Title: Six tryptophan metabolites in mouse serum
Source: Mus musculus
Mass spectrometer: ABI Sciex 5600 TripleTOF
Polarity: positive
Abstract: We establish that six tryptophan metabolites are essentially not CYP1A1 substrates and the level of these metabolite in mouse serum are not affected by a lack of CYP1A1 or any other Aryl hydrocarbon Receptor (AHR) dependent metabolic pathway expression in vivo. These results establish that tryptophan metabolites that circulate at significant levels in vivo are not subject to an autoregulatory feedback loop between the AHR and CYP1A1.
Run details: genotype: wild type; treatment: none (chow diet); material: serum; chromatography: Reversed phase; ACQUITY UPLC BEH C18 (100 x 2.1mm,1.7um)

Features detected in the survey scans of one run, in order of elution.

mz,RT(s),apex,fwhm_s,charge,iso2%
551.2147,523,4.5e3,10,-,-
292.2106,523,4.4e3,10,-,-
185.1160,523,3.9e3,10,-,-
544.2144,523,2.7e3,16,-,-
211.1306,523,2.5e3,10,-,-
559.2452,523,2.4e3,16,-,-
300.0645,526,6.4e3,16,-,-
291.1173,526,3.4e3,18,-,-
313.1609,526,2.7e3,21,-,-
941.6802,531,3.9e3,18,-,-
517.2986,554,7.3e4,10,-,-
341.1915,554,6.7e3,8,-,-
281.1341,557,3.2e3,10,-,-
560.2591,562,4.9e3,34,1,16
427.1925,562,3.3e3,21,-,-
478.7533,562,2.7e3,18,1,-
515.7389,562,2.6e3,13,2,-
524.7413,562,2.3e3,23,1,-
480.2752,565,4.2e5,16,1,9
538.2772,565,8.9e4,21,1,11
462.2645,565,8.3e4,16,1,9
784.9278,565,6.1e3,18,1,-
811.3853,565,4.5e3,23,2,-
520.2669,565,4.2e3,21,1,-
450.2661,565,3.3e3,13,-,-
828.3638,565,3.2e3,18,-,-
810.3956,565,2.7e3,18,-,-
525.2413,565,2.5e3,21,2,-
546.7838,565,2.3e3,10,-,-
804.4088,565,2.3e3,18,-,-
498.2857,567,1.7e5,16,1,8
561.3536,567,9.4e3,13,1,-
800.3951,567,7.5e3,18,2,-
795.9194,567,5.2e3,18,2,-
569.2056,567,4.6e3,34,1,27
486.6349,567,4.5e3,16,-,-
792.9158,567,4.0e3,13,2,-
572.2150,567,3.8e3,10,1,-
535.2662,567,3.4e3,23,-,-
307.1244,567,2.5e3,18,2,-
533.7477,567,2.4e3,21,-,-
504.7636,567,2.3e3,16,-,-
542.7521,570,1.0e4,16,2,-
554.2448,570,4.6e3,28,1,30
535.2578,570,4.0e3,18,-,-
822.3784,570,3.4e3,13,-,-
516.2956,572,1.5e5,16,-,-
518.2982,572,1.5e4,16,1,-
533.3225,572,1.3e4,16,1,6
785.4313,572,7.8e3,16,2,-
773.9386,572,5.5e3,16,2,-
341.1923,578,2.2e3,13,-,-
283.1507,583,9.5e4,8,1,2
243.1580,583,2.5e4,8,-,-
261.1686,583,2.3e4,8,-,-
306.2262,583,4.9e3,8,-,-
829.3666,583,3.3e3,13,1,-
531.3073,583,2.5e3,21,-,-
327.1766,588,4.6e4,16,1,-
350.2526,588,3.7e3,16,1,-
514.2808,591,3.6e4,16,1,-
244.1616,591,5.0e3,10,-,-
464.2801,601,9.2e3,18,1,10
500.2983,601,3.7e3,13,-,-
185.1159,601,3.6e3,8,-,-
496.2707,604,1.1e5,13,1,-
478.2593,604,7.7e3,13,1,-
213.1087,604,6.6e3,13,1,-
518.2522,604,3.5e3,13,1,-
522.2830,604,2.4e3,16,1,-
536.2627,606,1.8e4,16,1,-
558.2441,606,3.3e3,34,1,-
567.1928,606,2.5e3,13,1,-
972.1398,611,3.1e3,8,-,-
981.5889,611,2.7e3,8,-,-
981.4915,611,2.7e3,8,-,-
972.4718,611,2.6e3,8,-,-
972.0272,611,2.2e3,8,3,-
930.3625,614,9.1e3,10,-,-
930.1621,614,9.0e3,8,-,-
930.2635,614,9.0e3,10,-,-
930.4642,614,8.8e3,8,-,-
845.7862,614,6.1e3,8,-,-
845.8772,614,5.8e3,10,-,-
930.0633,614,5.8e3,10,-,-
930.6648,614,3.5e3,10,-,-
845.6032,614,3.3e3,10,-,-
295.1502,622,2.9e3,23,1,-
988.3659,627,2.9e3,13,-,-
970.2476,629,3.9e4,10,1,-
970.3587,629,3.6e4,10,1,4
970.5806,629,2.8e4,10,-,-
970.6920,629,2.8e4,10,-,-
970.1362,629,1.6e4,10,3,-
970.9164,629,1.5e4,10,-,-
971.0261,629,1.1e4,10,1,57
873.4252,629,1.0e4,13,-,-
873.5261,629,9.9e3,10,-,-
873.6256,629,9.8e3,10,-,-
873.3248,629,8.3e3,10,2,-
972.6899,629,5.9e3,10,3,-
873.2238,629,5.2e3,10,2,-
969.9160,629,3.6e3,10,-,-
873.9236,629,3.5e3,8,-,-
972.5811,629,3.4e3,10,3,-
875.7254,629,2.9e3,16,-,-
875.8237,629,2.8e3,8,-,-
875.6246,629,2.7e3,13,-,-
976.4612,629,2.7e3,8,-,-
875.5251,629,2.5e3,8,2,-
976.2397,629,2.3e3,13,3,-
975.2473,629,2.2e3,16,-,-
970.0269,632,6.9e3,10,-,-
956.0192,632,4.1e3,16,3,-
956.4624,632,3.8e3,8,-,-
956.5794,632,2.7e3,16,-,-
974.6880,632,2.6e3,16,1,-
948.3496,635,1.6e4,16,-,-
383.1662,635,9.5e3,13,1,-
427.1928,635,3.5e3,16,-,-
968.4687,640,2.2e4,10,-,-
968.5799,640,1.8e4,13,-,-
968.8018,640,1.3e4,13,-,-
968.3578,640,1.1e4,10,3,-
968.9140,640,1.1e4,10,-,-
871.8245,640,7.8e3,16,-,-
968.1331,640,5.8e3,13,1,-
968.2463,640,5.6e3,10,-,-
297.1657,645,2.7e5,8,1,2
239.1631,645,3.0e3,13,-,-
320.2417,648,6.6e3,8,-,-
328.0958,648,6.1e3,13,-,-
496.2702,648,2.7e3,26,-,-
482.2903,650,1.2e4,8,-,-
522.2826,650,7.5e3,13,1,11
999.5999,650,4.7e3,10,-,-
514.2784,650,4.4e3,10,-,-
484.2942,650,2.3e3,10,-,-
464.2793,653,4.0e4,16,1,7
462.2644,658,1.7e5,23,1,-
441.2068,661,7.4e3,8,1,-
401.2145,661,5.0e3,13,-,-
498.2855,663,1.8e5,18,1,9
516.2958,663,1.7e5,18,1,8
480.2750,663,1.4e5,21,1,9
538.2774,663,6.7e4,18,1,9
533.3217,663,2.2e4,13,1,8
561.3535,663,8.2e3,10,1,-
542.7515,663,5.3e3,16,2,-
800.3965,663,4.2e3,16,2,-
784.9295,663,3.3e3,16,2,-
280.1089,663,2.4e3,21,2,-
355.2607,666,6.7e3,8,-,-
554.2440,666,4.0e3,21,1,-
795.9207,666,2.8e3,16,2,-
373.2714,668,1.4e4,8,1,-
569.2070,668,6.0e3,26,1,21
392.2264,668,4.2e3,10,-,-
420.2554,668,4.2e3,16,1,-
375.1994,668,3.8e3,21,1,-
391.2811,668,2.7e3,8,-,-
572.2141,668,2.4e3,23,1,55
397.1812,671,2.1e4,16,1,-
560.2586,673,9.4e3,21,1,10
430.2921,676,4.7e3,10,-,-
373.2727,679,8.7e3,10,-,-
239.1240,679,4.4e3,8,-,-
311.1446,686,3.9e3,10,-,-
389.2667,689,5.8e3,10,1,-
343.2615,689,3.5e3,8,-,-
429.2589,689,3.1e3,8,1,-
391.2828,692,6.4e4,10,1,3
373.2726,692,3.6e4,10,1,-
431.2747,692,2.0e4,10,1,-
355.2617,692,9.4e3,8,1,-
397.1815,694,3.0e4,8,-,-
441.2069,694,6.9e3,13,1,-
455.3126,694,3.3e3,13,-,-
473.3227,694,2.8e3,21,1,-
257.1733,694,2.6e3,10,-,-
339.1762,697,3.3e3,10,-,-
250.1762,702,2.4e3,10,-,-
355.2072,705,1.2e4,13,1,-
315.2148,705,2.9e3,13,1,-
311.1813,707,7.8e4,10,1,2
271.1891,707,2.4e4,10,-,-
289.1997,707,2.2e4,10,1,-
411.1970,707,1.6e4,8,1,-
229.1425,707,9.1e3,8,-,-
407.2763,707,2.8e3,16,-,-
251.1239,710,3.1e3,8,-,-
54.0083,718,6.2e3,158,-,-
483.2536,720,1.8e4,8,-,-
443.2611,720,6.2e3,13,-,-
461.2718,720,4.7e3,13,-,-
411.1966,723,1.3e5,8,-,-
389.2152,723,4.0e4,8,-,-
257.1734,723,1.1e4,8,-,-
455.2226,723,6.3e3,10,1,-
371.2044,723,5.5e3,8,-,-
